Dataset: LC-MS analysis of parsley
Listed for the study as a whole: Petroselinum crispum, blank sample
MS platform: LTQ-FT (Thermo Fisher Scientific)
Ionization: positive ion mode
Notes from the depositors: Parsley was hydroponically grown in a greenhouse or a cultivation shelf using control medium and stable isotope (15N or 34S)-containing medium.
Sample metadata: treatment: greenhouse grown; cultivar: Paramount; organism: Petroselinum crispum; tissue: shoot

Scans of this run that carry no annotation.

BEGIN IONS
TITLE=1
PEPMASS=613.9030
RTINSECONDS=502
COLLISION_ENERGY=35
567.9197 100
597.3338 88
529.0047 83
373.1005 77
588.2628 71
357.2365 64
570.7476 30
205.9549 30
266.7330 27
358.1457 26
END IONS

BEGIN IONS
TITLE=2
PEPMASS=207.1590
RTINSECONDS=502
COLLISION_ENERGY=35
150.9781 100
133.0777 48
144.9814 35
189.0825 31
88.9846 24
128.9838 7
147.0997 5
161.0897 4
179.0704 3
111.0562 3
176.1015 3
165.8507 2
164.9593 2
100.8669 2
106.9635 2
122.9828 2
118.9596 2
163.0455 2
69.0279 1
149.0609 1
177.1144 1
END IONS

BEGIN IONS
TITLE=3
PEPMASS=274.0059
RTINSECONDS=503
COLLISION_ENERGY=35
232.8964 100
256.9257 55
256.1447 46
245.7469 35
110.1112 31
238.1601 30
202.0416 29
218.1272 27
255.2723 25
251.0111 24
147.9331 23
209.8796 16
149.0299 16
231.2920 15
204.7681 15
204.1434 14
150.8232 13
150.1411 12
230.1553 12
154.0903 11
155.9904 10
227.9291 9
214.8800 9
153.0849 7
212.9904 6
190.1986 5
END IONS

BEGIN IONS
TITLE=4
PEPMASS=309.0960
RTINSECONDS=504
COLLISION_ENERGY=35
126.9788 100
291.0321 33
165.0393 27
243.0771 25
147.0365 21
231.0253 20
216.9193 16
267.8949 15
262.9557 14
254.9988 13
174.9043 12
244.9571 12
197.0327 12
273.0224 11
97.0430 10
98.9514 9
203.1319 9
199.1329 8
227.0237 7
168.9513 7
232.9271 6
210.7687 5
209.1856 5
144.9680 4
251.2803 4
287.8594 4
244.3095 4
201.1924 3
108.9215 3
281.1956 3
249.2667 3
157.0614 2
213.0359 2
189.1446 2
280.2076 2
252.0335 2
END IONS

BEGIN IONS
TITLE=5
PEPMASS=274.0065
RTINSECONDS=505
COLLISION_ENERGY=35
255.9945 100
232.7395 99
228.0709 55
214.9149 27
149.1259 27
255.2032 27
246.2712 23
244.0845 23
163.1647 19
135.1000 17
119.9906 17
147.9682 14
143.9189 14
228.9348 13
145.0966 13
122.0653 13
210.0747 10
229.7405 10
176.1811 10
118.1194 9
175.1177 9
174.0507 8
196.2495 8
186.0024 6
258.0440 4
226.1074 4
END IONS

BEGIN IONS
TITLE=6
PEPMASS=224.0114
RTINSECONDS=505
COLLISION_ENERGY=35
182.9754 100
207.0886 38
208.1171 19
206.0950 9
200.7608 6
177.8979 4
194.9337 4
210.0149 4
165.0280 3
177.1670 2
152.9498 2
151.8278 2
196.0322 2
194.0680 1
138.0523 1
167.9214 1
192.8430 1
163.0641 1
END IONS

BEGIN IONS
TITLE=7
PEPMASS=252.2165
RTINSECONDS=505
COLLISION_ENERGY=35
206.9669 100
210.9650 37
234.0135 29
235.0821 9
224.1814 6
191.8999 5
151.0206 5
204.1553 4
228.8997 4
171.9729 4
195.1651 2
181.8750 2
238.2401 2
174.1192 2
194.2405 1
155.1051 1
192.9309 1
END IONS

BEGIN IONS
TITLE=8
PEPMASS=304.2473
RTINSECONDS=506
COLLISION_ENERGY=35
286.8112 100
262.8186 56
286.1030 44
258.8782 18
241.0620 16
203.1139 15
199.0415 11
263.9148 10
280.7101 9
257.8257 7
226.7375 4
275.8206 4
245.0517 4
208.2334 3
225.1221 3
276.7878 3
186.9796 2
295.0886 2
289.0842 2
218.7842 2
260.9518 2
178.0904 1
227.7682 1
142.0888 1
109.0727 1
239.2162 1
END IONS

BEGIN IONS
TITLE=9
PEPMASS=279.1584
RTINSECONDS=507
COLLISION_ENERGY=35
204.8391 100
148.9988 35
261.0352 18
166.9198 12
233.0911 6
238.0179 5
235.1676 5
219.1142 5
201.1055 5
94.9873 3
144.8773 3
192.9997 2
250.8092 2
191.2365 2
221.1497 2
209.1818 2
185.0670 2
263.1076 2
249.0187 2
243.1083 1
189.0154 1
119.0497 1
125.0657 1
132.9719 1
252.0088 1
219.9731 1
175.0279 1
80.9613 1
222.9873 1
215.1258 1
238.9955 1
100.8943 1
259.0121 1
149.8524 1
END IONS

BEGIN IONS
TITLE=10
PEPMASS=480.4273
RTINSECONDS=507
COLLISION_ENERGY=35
461.8970 100
443.6788 95
439.9727 61
299.0492 59
391.4827 39
406.8563 34
439.1609 33
419.1645 30
464.0152 24
436.0684 13
421.2560 13
434.7076 11
END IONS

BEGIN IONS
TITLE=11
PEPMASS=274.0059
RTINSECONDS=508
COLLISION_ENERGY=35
256.1598 100
233.0641 49
163.0082 43
215.1393 36
203.2443 28
161.1039 20
229.9649 15
149.0826 15
194.1914 15
155.9900 15
177.0219 12
192.0594 12
154.1160 11
160.1191 10
124.0487 10
226.1340 9
229.2660 9
228.0329 7
109.1394 6
231.1637 6
199.0042 5
244.8951 4
137.1002 4
110.8876 4
238.7943 3
END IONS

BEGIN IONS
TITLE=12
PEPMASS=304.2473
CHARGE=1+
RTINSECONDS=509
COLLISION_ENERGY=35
286.8442 100
262.8754 69
286.2236 42
258.8165 22
280.7409 18
198.9704 13
258.0132 9
263.8716 9
285.1187 5
243.1274 4
283.1530 4
276.0275 4
203.2149 4
244.8578 3
218.9162 3
240.8544 3
183.0796 2
227.2059 2
283.7951 2
282.0612 2
224.8049 2
204.2173 2
289.8416 1
154.1302 1
192.0523 1
205.1239 1
END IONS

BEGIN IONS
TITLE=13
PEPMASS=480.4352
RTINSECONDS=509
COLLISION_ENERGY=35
462.0769 100
462.8286 82
458.1631 66
420.4401 57
305.9854 52
421.0486 48
438.6562 42
416.8307 35
451.5500 35
432.6993 22
441.9530 17
END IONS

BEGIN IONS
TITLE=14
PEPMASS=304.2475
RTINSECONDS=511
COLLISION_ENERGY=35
286.8440 100
262.9008 95
286.0962 46
258.7456 15
257.8382 13
263.9609 11
202.8075 7
289.1891 6
218.9274 5
276.0043 4
185.1750 4
244.8888 4
232.1707 4
109.1489 3
246.0521 3
283.1394 2
111.1231 2
287.8783 2
241.0612 2
213.7594 2
223.1552 2
281.6964 2
292.9351 2
233.1445 1
142.1235 1
206.9294 1
145.0628 1
277.0584 1
END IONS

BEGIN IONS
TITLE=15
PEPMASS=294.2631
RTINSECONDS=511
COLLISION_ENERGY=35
248.9705 100
275.9950 5
173.0623 3
252.9736 3
235.1183 1
276.8224 1
END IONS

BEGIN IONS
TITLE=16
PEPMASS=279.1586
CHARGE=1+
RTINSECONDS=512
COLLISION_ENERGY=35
204.9977 100
261.0792 24
149.0359 23
167.0086 9
232.8967 6
235.1886 6
203.1871 5
250.9956 5
238.0753 4
200.9599 4
234.2529 4
133.1255 4
243.2559 3
223.2815 3
135.1498 3
189.1906 3
95.1107 2
193.0014 1
161.1270 1
156.1897 1
198.9000 1
249.0715 1
130.9669 1
145.0590 1
206.8120 1
183.2085 1
END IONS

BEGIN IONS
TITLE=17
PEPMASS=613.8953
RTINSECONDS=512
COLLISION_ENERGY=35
359.2060 100
580.7521 67
593.9194 62
586.0757 57
524.0865 52
595.1683 51
597.4103 34
356.9536 22
END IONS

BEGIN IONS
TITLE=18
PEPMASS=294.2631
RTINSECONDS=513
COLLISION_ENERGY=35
249.0067 100
275.9991 7
252.9402 3
173.0383 2
238.2488 2
253.9260 1
231.2311 1
252.1776 1
END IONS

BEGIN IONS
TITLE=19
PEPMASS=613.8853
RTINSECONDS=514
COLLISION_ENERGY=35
357.0749 100
540.6248 84
605.7074 67
596.3262 63
355.9245 59
END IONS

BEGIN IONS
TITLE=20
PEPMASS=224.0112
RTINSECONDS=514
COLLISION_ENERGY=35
182.8819 100
207.0422 48
208.0073 16
200.8046 7
205.9844 6
178.0366 5
164.9240 4
195.0427 4
153.1196 3
164.1487 3
179.0972 2
193.0677 2
196.1065 2
180.7938 1
194.1279 1
188.0272 1
149.0878 1
166.1919 1
162.9819 1
END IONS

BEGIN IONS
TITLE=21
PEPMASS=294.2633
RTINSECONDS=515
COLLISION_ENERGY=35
249.0060 100
275.9044 5
252.9210 5
235.0676 1
END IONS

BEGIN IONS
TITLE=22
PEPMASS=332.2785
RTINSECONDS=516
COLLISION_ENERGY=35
313.8177 100
290.8495 62
285.9288 45
253.8811 33
254.9974 28
272.1698 25
287.0539 22
273.9363 13
314.7034 13
273.0218 12
306.8137 12
268.9990 12
292.0164 10
127.0149 8
220.9735 8
256.1349 8
310.0128 7
323.1403 6
245.0427 6
301.0454 5
248.1750 5
305.8329 4
END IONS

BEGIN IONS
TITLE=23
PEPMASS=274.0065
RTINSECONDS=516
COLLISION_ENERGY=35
256.1547 100
227.8963 90
232.8542 60
203.2071 47
257.1419 47
230.2401 38
210.1385 21
187.0360 21
214.2418 20
135.0806 20
264.8392 19
100.1397 17
177.0279 16
169.0707 13
142.9304 13
130.1048 12
232.0592 11
215.0286 10
152.9963 10
238.1707 9
203.9327 9
258.0764 9
133.0460 8
247.7500 8
245.2614 7
250.7757 7
217.8788 6
229.1008 6
206.1698 6
162.1681 5
162.9656 5
148.0463 4
208.0849 4
213.2410 4
217.0755 4
END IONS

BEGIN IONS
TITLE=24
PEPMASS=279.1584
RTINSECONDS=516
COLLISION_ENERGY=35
204.9604 100
148.9321 54
261.0536 46
204.1730 25
166.9573 12
221.1997 10
243.0969 9
123.0322 8
232.9156 7
222.9215 7
235.0151 6
200.8956 6
238.2319 6
240.9240 4
95.0496 4
107.1262 4
219.0601 4
154.8629 3
161.0124 3
125.1287 3
249.2538 3
147.1043 3
134.9837 3
90.9806 2
215.1224 2
137.1276 2
151.0610 2
138.8176 2
99.0037 2
256.9834 2
192.9447 2
220.0424 1
120.9318 1
144.9528 1
251.2272 1
100.8820 1
END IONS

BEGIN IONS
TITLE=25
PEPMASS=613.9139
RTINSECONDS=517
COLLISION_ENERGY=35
567.9948 100
595.5938 93
359.1907 72
596.6407 56
540.5391 44
605.7296 42
357.3111 30
581.8663 28
END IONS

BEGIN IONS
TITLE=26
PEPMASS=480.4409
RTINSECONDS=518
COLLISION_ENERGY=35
438.8131 100
433.8703 99
462.2829 93
449.0285 86
387.2006 77
422.4022 70
317.9365 60
450.8575 60
464.8434 43
357.9845 37
289.1541 30
END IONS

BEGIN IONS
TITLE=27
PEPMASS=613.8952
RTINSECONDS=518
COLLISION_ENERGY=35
515.2062 100
484.2980 93
568.0861 62
356.9062 59
339.0538 29
431.5005 27
END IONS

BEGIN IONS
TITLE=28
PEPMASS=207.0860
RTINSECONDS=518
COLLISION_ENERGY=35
150.9908 100
132.9894 50
188.9474 38
145.0832 32
88.9966 21
147.0462 8
128.9552 7
160.8871 6
165.9729 4
118.9868 4
110.8640 3
179.0339 2
165.0091 2
123.0678 2
190.9563 2
137.1472 2
68.9429 2
176.1496 2
100.9655 2
192.0470 1
82.9395 1
106.9883 1
END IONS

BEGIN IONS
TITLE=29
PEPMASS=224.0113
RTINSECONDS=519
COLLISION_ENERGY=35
182.9522 100
207.0410 54
208.0533 22
200.8519 9
178.1034 9
205.9502 7
195.1691 5
205.0892 4
182.0303 3
165.0430 2
152.9593 2
179.9637 2
192.9211 1
180.9692 1
210.1307 1
152.0194 1
204.1049 1
195.9866 1
END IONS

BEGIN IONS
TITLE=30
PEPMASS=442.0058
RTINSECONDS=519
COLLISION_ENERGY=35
382.7127 100
386.0239 98
295.3343 88
379.4530 81
328.3436 77
159.0541 71
129.0162 71
293.6800 65
400.1460 54
366.9297 53
END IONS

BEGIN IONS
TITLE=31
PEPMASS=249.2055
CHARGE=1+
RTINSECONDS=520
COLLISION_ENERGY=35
172.9616 100
114.8672 35
116.8782 13
231.0966 11
174.9489 11
100.9141 6
202.9536 4
193.1401 2
221.0363 2
132.9089 2
158.9977 2
190.9819 2
END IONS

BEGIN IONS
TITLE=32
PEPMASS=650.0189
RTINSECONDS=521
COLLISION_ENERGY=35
603.8297 100
635.2084 92
606.0226 84
631.3705 39
576.0461 37
431.1934 33
537.1866 25
END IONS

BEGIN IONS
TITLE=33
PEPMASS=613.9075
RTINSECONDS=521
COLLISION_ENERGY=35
567.8264 100
315.0396 94
591.1437 36
356.9197 36
543.7857 33
268.0048 29
271.0577 26
556.9324 23
END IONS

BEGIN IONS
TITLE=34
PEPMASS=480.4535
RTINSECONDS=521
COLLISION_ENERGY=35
433.9068 100
470.2928 92
419.7894 51
399.7078 43
402.8583 41
401.0244 40
435.1490 33
348.8532 31
315.1125 26
436.7597 26
439.9765 21
358.8388 21
464.8130 21
438.8505 20
461.9102 19
318.9173 12
END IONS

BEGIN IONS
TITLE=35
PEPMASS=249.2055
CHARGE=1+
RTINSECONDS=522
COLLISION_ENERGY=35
172.9412 100
115.0310 25
116.9512 13
231.0741 9
100.9361 7
174.9148 5
203.1207 3
193.1319 2
159.0484 2
135.0681 1
END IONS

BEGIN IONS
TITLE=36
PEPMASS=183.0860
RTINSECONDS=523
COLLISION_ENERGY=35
141.8436 100
165.0021 18
146.9272 11
123.0916 2
129.0186 2
104.9307 1
END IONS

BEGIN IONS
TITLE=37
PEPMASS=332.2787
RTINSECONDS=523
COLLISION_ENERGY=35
313.8423 100
290.7651 43
272.0185 17
318.8206 16
236.1758 14
315.1333 13
177.9481 9
272.7850 9
308.7404 9
252.9775 9
190.9185 7
254.3217 7
203.9282 7
276.0788 7
269.0087 7
226.2175 7
287.0706 6
285.9676 6
153.0766 6
256.2513 6
320.1356 6
169.9728 5
312.2666 4
288.1451 4
140.9810 3
170.8531 3
279.3225 2
END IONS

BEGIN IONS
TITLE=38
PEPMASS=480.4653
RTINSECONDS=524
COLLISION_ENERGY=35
462.0372 100
435.1017 95
433.8414 51
420.7612 43
462.9831 41
366.7774 22
444.1189 22
401.8086 20
393.1989 17
391.3805 14
442.0742 12
END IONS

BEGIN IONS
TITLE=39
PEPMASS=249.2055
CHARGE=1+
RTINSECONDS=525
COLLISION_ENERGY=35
173.0636 100
114.9281 29
231.0112 14
116.9529 13
174.9518 7
100.9263 6
193.1098 2
203.1152 2
133.0244 2
207.9621 2
221.1706 1
191.1509 1
158.9795 1
122.9967 1
161.0143 1
END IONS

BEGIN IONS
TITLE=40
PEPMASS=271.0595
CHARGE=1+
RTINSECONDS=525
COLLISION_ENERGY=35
152.9868 100
253.1369 67
203.1001 64
229.0056 44
225.0637 29
243.1407 22
229.9496 20
144.9437 14
147.1624 9
109.0778 9
118.9828 9
162.9412 8
214.9072 8
235.2354 8
234.2680 8
121.1156 6
155.1762 5
213.0776 5
244.2378 5
154.0033 4
245.0457 4
251.0563 4
159.1492 4
240.0191 3
107.0327 3
255.9833 3
188.0506 3
97.0994 3
185.0582 3
189.1096 3
143.1516 2
201.1393 2
137.1355 2
253.9389 2
164.0964 2
169.1115 2
END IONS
